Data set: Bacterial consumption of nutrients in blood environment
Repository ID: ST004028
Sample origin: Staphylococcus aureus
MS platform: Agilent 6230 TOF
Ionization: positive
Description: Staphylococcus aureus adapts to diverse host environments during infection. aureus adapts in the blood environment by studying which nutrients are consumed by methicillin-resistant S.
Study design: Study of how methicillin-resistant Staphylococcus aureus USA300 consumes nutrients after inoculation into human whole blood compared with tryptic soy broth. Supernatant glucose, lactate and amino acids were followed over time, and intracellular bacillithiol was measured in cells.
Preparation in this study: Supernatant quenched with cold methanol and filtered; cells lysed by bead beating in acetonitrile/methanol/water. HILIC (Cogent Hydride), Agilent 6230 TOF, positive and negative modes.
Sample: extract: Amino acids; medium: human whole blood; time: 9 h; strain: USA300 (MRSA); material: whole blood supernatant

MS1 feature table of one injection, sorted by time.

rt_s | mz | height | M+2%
141 | 211.137 | 1.1e4 | -
141 | 523.201 | 8.8e3 | -
142 | 422.229 | 9.3e3 | -
142 | 490.272 | 9.0e3 | -
142 | 369.253 | 8.5e3 | -
142 | 434.253 | 7.4e3 | -
143 | 553.303 | 1.8e4 | -
143 | 284.047 | 1.1e4 | -
143 | 393.157 | 9.9e3 | -
143 | 202.089 | 7.4e3 | -
144 | 200.101 | 2.0e4 | -
144 | 458.380 | 1.3e4 | -
144 | 507.038 | 1.2e4 | -
144 | 387.158 | 9.4e3 | -
144 | 174.144 | 7.2e3 | -
145 | 323.063 | 1.8e4 | -
145 | 257.116 | 1.7e4 | -
145 | 245.118 | 7.1e3 | -
146 | 470.101 | 8.1e3 | -
146 | 474.110 | 8.0e3 | -
146 | 152.075 | 7.3e3 | -
147 | 224.001 | 3.7e4 | -
147 | 107.104 | 2.9e4 | -
147 | 376.055 | 2.1e4 | -
147 | 523.051 | 1.3e4 | -
147 | 501.070 | 1.2e4 | -
147 | 169.094 | 1.2e4 | -
147 | 225.097 | 1.0e4 | -
147 | 163.979 | 1.0e4 | -
147 | 773.083 | 9.4e3 | -
147 | 208.076 | 8.8e3 | -
147 | 474.032 | 7.6e3 | -
147 | 413.324 | 7.4e3 | -
147 | 414.044 | 6.8e3 | -
148 | 186.067 | 2.1e4 | -
148 | 358.984 | 1.5e4 | -
148 | 398.037 | 1.4e4 | -
148 | 189.034 | 1.1e4 | -
148 | 93.091 | 1.0e4 | -
148 | 273.022 | 1.0e4 | -
